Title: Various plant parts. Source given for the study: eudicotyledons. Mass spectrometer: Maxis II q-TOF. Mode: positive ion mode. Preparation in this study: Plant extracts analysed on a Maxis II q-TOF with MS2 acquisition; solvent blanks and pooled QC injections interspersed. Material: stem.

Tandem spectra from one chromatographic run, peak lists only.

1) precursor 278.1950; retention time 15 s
84.081	3
91.053	17
105.071	23
106.070	2
106.093	4
117.070	37
127.024	2
141.077	4
147.001	2
149.023	15
155.085	5
157.084	2
164.936	2
191.088	24
193.102	5
205.102	9
208.817	2
218.109	5
223.103	2
233.133	100
234.136	26

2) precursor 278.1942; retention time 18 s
83.096	1
84.089	2
91.053	5
103.059	1
105.070	6
116.995	1
117.069	9
129.070	1
141.074	1
149.021	2
151.032	1
155.086	4
178.077	2
179.088	2
191.087	4
192.088	1
193.099	1
204.091	1
205.099	1
207.114	1
219.117	1
231.119	1
232.927	1
233.132	27
233.164	1
234.141	5
278.191	100

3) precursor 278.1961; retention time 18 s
70.070	2
84.081	3
85.077	2
91.054	27
105.071	27
106.907	2
115.075	2
117.070	41
125.056	3
141.967	2
149.024	17
155.085	16
176.114	2
178.078	10
179.079	3
180.131	3
191.085	22
192.090	5
203.086	3
203.114	2
204.089	5
207.116	5
233.006	4
233.132	100
233.179	2
234.136	18
245.034	2
275.969	5

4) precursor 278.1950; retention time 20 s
80.946	5
84.086	7
85.086	4
91.054	38
92.055	3
105.069	21
106.074	4
115.069	10
117.069	23
118.073	4
130.073	4
149.022	10
155.088	17
155.112	3
174.911	3
179.083	6
191.086	22
191.115	2
192.090	8
204.098	4
205.100	5
231.120	2
232.970	2
233.132	100
233.173	6
234.135	14
242.765	2
246.293	3

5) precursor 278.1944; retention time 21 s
84.083	5
91.053	23
95.110	2
105.070	27
106.073	5
109.053	2
117.071	27
129.071	7
149.025	11
155.093	4
178.079	7
179.087	8
191.085	14
192.093	4
205.105	3
218.115	3
233.132	100
234.136	7

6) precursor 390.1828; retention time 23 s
85.028	2
121.064	2
129.070	3
131.086	3
133.086	2
145.050	5
147.082	57
148.084	6
165.092	100
166.095	12
175.076	4
197.081	4
211.098	34
212.100	5
371.227	3

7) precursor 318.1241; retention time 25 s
83.049	100
84.052	5
101.059	11
127.039	5
155.033	3
173.043	11
255.087	7
273.096	9
283.083	16
284.087	4
301.093	12
302.096	4

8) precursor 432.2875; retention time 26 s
89.060	22
131.069	3
133.086	45
134.089	3
177.113	29
178.115	2
221.139	10
265.163	3
283.177	2
327.199	5
371.226	4
415.253	100
416.256	20
417.259	4
430.212	8

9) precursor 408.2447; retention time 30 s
89.060	10
107.088	8
119.086	10
133.099	28
147.117	7
161.132	15
173.099	12
173.135	8
175.147	11
177.112	16
179.070	12
191.142	16
193.157	13
209.154	23
211.167	9
227.168	11
249.164	9
253.122	12
253.162	9
267.177	21
277.158	45
278.161	8
285.183	12
295.168	100
296.174	23
313.179	78
314.184	22
373.201	12

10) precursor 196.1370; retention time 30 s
105.035	2
109.064	7
109.098	5
136.111	7
137.096	51
138.097	2
154.123	100
155.127	9
178.122	6
179.112	5
196.134	42

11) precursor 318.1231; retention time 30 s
83.049	100
84.056	10
109.104	5
123.075	5
125.096	5
127.038	8
141.065	4
143.074	5
151.079	6
173.045	15
173.099	6
183.100	9
195.099	6
207.146	5
223.128	4
237.149	9
243.128	5
255.116	6
258.049	7
265.142	11
265.184	6
282.142	5
282.176	4
283.081	24
283.127	6
283.166	16
300.216	6
301.092	6

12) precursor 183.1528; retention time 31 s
72.081	54
73.084	3
85.064	4
98.985	2
156.139	100
157.142	7
183.150	39

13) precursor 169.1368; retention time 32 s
72.081	31
126.092	7
128.019	7
142.123	100
143.129	7
152.066	2
152.108	5
153.101	2
169.134	46

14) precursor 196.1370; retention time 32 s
109.065	10
109.101	10
119.085	2
125.056	3
125.093	2
136.111	6
137.096	44
138.096	5
153.086	2
154.088	2
154.092	3
154.123	100
155.127	12
178.125	3
179.106	5
179.139	2

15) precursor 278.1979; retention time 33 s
84.080	1
91.054	6
105.070	8
117.070	8
129.070	1
155.086	3
178.078	1
179.086	2
191.086	6
192.091	1
193.102	1
205.102	2
218.110	2
233.134	33
234.137	5
278.194	100

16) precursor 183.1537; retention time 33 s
72.081	49
73.084	3
85.065	3
156.139	100
157.142	9
183.150	40

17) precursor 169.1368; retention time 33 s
71.051	5
72.080	30
85.064	4
123.080	3
126.091	8
128.022	4
141.055	4
142.123	100
143.126	14
152.035	2
152.108	2
153.103	12
169.133	44

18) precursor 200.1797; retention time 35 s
72.081	20
156.139	92
157.142	9
183.150	100
184.154	11

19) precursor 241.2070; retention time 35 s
84.050	20
95.083	12
107.084	24
113.124	17
126.096	18
139.073	32
143.039	13
143.066	13
150.061	13
151.069	18
151.856	11
153.071	15
156.146	13
157.087	14
179.079	13
179.114	15
181.130	14
183.099	94
183.148	17
183.188	11
195.102	66
196.102	15
196.124	16
198.153	13
207.100	17
221.077	15
223.095	100
225.156	23

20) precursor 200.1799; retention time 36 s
72.081	23
156.139	95
157.143	10
183.150	100
184.152	11

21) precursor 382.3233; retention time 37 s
72.082	3
156.139	20
157.143	2
183.150	100
184.152	14

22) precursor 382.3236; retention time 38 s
72.081	3
156.139	20
157.143	2
183.150	100
184.153	13

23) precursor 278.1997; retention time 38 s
84.081	4
91.054	18
105.070	21
117.070	22
129.070	4
155.087	10
178.078	3
179.086	5
191.087	16
192.091	3
193.101	2
205.102	6
218.110	6
233.135	100
234.137	13

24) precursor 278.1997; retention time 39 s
84.080	4
91.054	17
105.070	22
117.070	23
129.070	3
155.086	9
178.079	3
179.086	6
191.087	16
192.091	3
193.101	2
204.094	2
205.102	6
218.110	6
233.135	100
234.137	14

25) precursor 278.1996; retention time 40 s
84.081	4
91.055	18
105.070	23
117.070	24
129.071	4
155.087	10
178.078	3
179.086	6
191.087	16
192.091	3
193.102	2
205.102	6
218.110	6
233.135	100
234.137	14

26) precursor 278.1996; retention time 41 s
84.080	4
91.055	19
105.070	24
117.070	26
118.073	2
129.070	4
155.086	10
178.078	3
179.086	5
191.087	17
192.091	3
193.101	2
204.094	2
205.102	7
218.110	6
233.135	100
234.137	14

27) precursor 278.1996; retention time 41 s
84.080	4
91.054	18
105.070	22
117.070	23
118.073	2
129.070	3
155.086	10
178.078	4
179.086	6
191.087	16
192.090	3
193.102	2
204.094	2
205.101	6
218.110	6
233.134	100
234.136	14

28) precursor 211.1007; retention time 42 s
71.088	3
79.078	2
87.042	3
95.084	4
99.061	3
101.083	2
103.055	3
105.032	4
105.068	6
119.860	2
125.096	2
133.100	7
135.115	4
149.061	26
150.069	7
157.079	3
162.953	2
165.092	14
165.135	4
166.095	5
169.088	29
169.121	5
178.068	9
193.086	100
193.160	4
194.092	21
194.128	4
195.125	4

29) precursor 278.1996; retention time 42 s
84.081	4
91.054	17
105.070	21
117.070	24
129.070	3
155.086	9
178.079	4
179.086	5
191.086	16
192.091	3
193.102	2
205.102	6
218.110	6
233.135	100
234.137	14

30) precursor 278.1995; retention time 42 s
84.081	3
91.054	16
105.070	21
117.070	23
129.070	3
155.086	9
178.078	3
179.086	6
191.086	16
192.091	3
205.102	6
218.110	6
233.135	100
234.137	14

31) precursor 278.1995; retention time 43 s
84.081	4
91.054	16
105.070	21
117.071	22
129.070	3
155.086	9
178.078	3
179.086	5
191.086	15
192.091	3
204.094	2
205.102	6
218.110	6
233.134	100
234.136	14

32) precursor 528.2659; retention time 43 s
105.032	22
133.088	4
199.111	5
207.115	3
211.110	5
224.120	3
225.128	24
251.141	6
265.158	21
266.160	6
269.151	4
275.142	6
283.170	30
284.174	7
293.152	71
294.156	17
295.159	4
311.163	100
311.205	7
312.166	20
353.175	4
397.176	4
415.193	4
433.199	21
434.204	7
493.218	83
494.222	29
495.226	7

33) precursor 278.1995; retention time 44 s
84.081	4
91.054	19
105.070	22
117.070	23
118.073	2
129.070	3
155.086	10
178.078	3
179.086	6
191.086	16
192.091	3
193.102	2
205.102	6
218.109	6
233.134	100
234.136	14

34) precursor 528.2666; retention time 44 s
105.033	24
185.098	4
199.112	5
209.098	5
223.109	4
225.127	30
226.129	7
227.107	3
251.106	3
251.144	7
252.145	4
265.157	28
266.158	4
275.146	8
283.169	43
284.171	10
293.153	84
294.156	18
311.163	98
312.166	23
313.172	6
415.192	4
433.205	28
434.205	9
493.221	100
493.294	4
494.226	30
495.215	4

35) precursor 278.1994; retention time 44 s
84.080	4
91.054	19
105.070	23
117.070	23
129.071	4
155.086	10
178.079	3
179.086	5
191.086	16
192.091	3
193.101	2
205.101	6
218.110	6
233.135	100
234.137	14

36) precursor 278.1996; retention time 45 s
84.081	3
91.054	15
105.070	18
117.070	19
129.070	2
155.086	8
178.078	3
179.086	4
191.087	13
192.091	2
205.102	5
218.110	5
233.135	100
234.137	14

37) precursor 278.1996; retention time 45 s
84.080	3
91.055	17
105.070	19
117.070	22
129.070	3
155.086	9
178.078	3
179.086	5
191.087	15
192.091	3
205.103	6
218.110	5
233.135	100
234.137	14

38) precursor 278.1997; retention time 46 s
84.081	4
91.054	16
105.070	22
117.070	21
129.070	3
155.086	10
178.079	3
179.086	5
191.087	15
192.091	3
193.102	2
205.102	6
218.110	6
233.135	100
234.137	14

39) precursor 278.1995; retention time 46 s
84.081	3
91.055	15
105.070	18
117.070	20
129.070	3
155.087	8
178.078	3
179.086	4
191.087	14
192.090	2
205.102	5
218.110	5
233.135	100
234.137	15

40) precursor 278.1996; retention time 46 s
84.081	3
91.054	16
105.070	20
117.071	21
129.070	3
155.087	9
178.078	3
179.086	5
191.087	15
192.090	3
205.102	6
218.110	5
233.135	100
234.136	13

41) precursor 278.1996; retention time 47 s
84.081	4
91.055	16
105.070	20
117.070	21
129.071	3
155.087	9
178.079	3
179.086	5
191.087	15
192.092	3
205.102	6
218.110	6
233.135	100
234.137	14

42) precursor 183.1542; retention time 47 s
72.081	24
156.139	100
157.142	9
183.150	45

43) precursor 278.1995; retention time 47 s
84.080	4
91.055	18
105.070	21
117.070	23
129.071	3
155.087	10
178.079	3
179.086	5
191.087	15
192.091	3
205.102	6
218.110	6
233.135	100
234.137	14

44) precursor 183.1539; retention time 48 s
72.081	39
73.084	2
85.064	3
156.139	100
157.142	9

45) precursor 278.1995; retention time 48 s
84.080	4
91.054	18
105.070	23
117.070	24
129.071	3
155.086	10
178.078	3
179.086	6
191.087	17
192.090	3
193.101	2
205.102	6
207.118	2
218.110	6
233.135	100
234.137	15

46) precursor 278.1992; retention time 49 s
84.081	4
91.054	19
105.070	23
117.070	24
129.071	4
155.086	10
178.078	3
179.086	5
191.087	17
192.091	3
193.101	2
205.102	6
218.110	6
233.134	100
234.137	15

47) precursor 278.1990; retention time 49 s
84.080	4
91.054	19
105.070	23
117.070	25
118.073	2
129.070	4
155.086	10
178.078	3
179.086	6
191.086	17
192.091	3
193.101	2
205.101	6
218.110	5
233.134	100
234.137	15

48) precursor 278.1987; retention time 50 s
84.080	3
91.054	17
105.070	22
117.070	22
129.070	3
155.086	9
178.079	3
179.086	5
191.087	15
192.090	2
193.101	2
205.101	6
218.109	5
233.134	100
234.137	16

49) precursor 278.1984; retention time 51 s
84.080	5
91.054	22
105.070	28
117.070	30
118.073	3
129.069	4
155.086	12
178.078	3
179.086	6
191.086	19
192.091	3
193.102	2
204.093	2
205.102	8
218.109	6
233.134	100
234.136	16

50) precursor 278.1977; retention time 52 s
84.081	5
91.054	23
105.070	30
117.070	31
129.070	4
155.086	11
178.077	4
179.085	6
191.086	17
192.092	3
193.102	2
205.102	6
218.109	6
233.134	100
234.137	19

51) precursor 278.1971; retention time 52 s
84.081	4
91.054	21
105.070	28
117.070	31
118.074	2
129.070	3
155.086	12
178.078	4
179.086	6
191.087	20
192.090	4
204.093	3
205.102	7
207.117	3
218.109	7
233.133	100
234.136	18
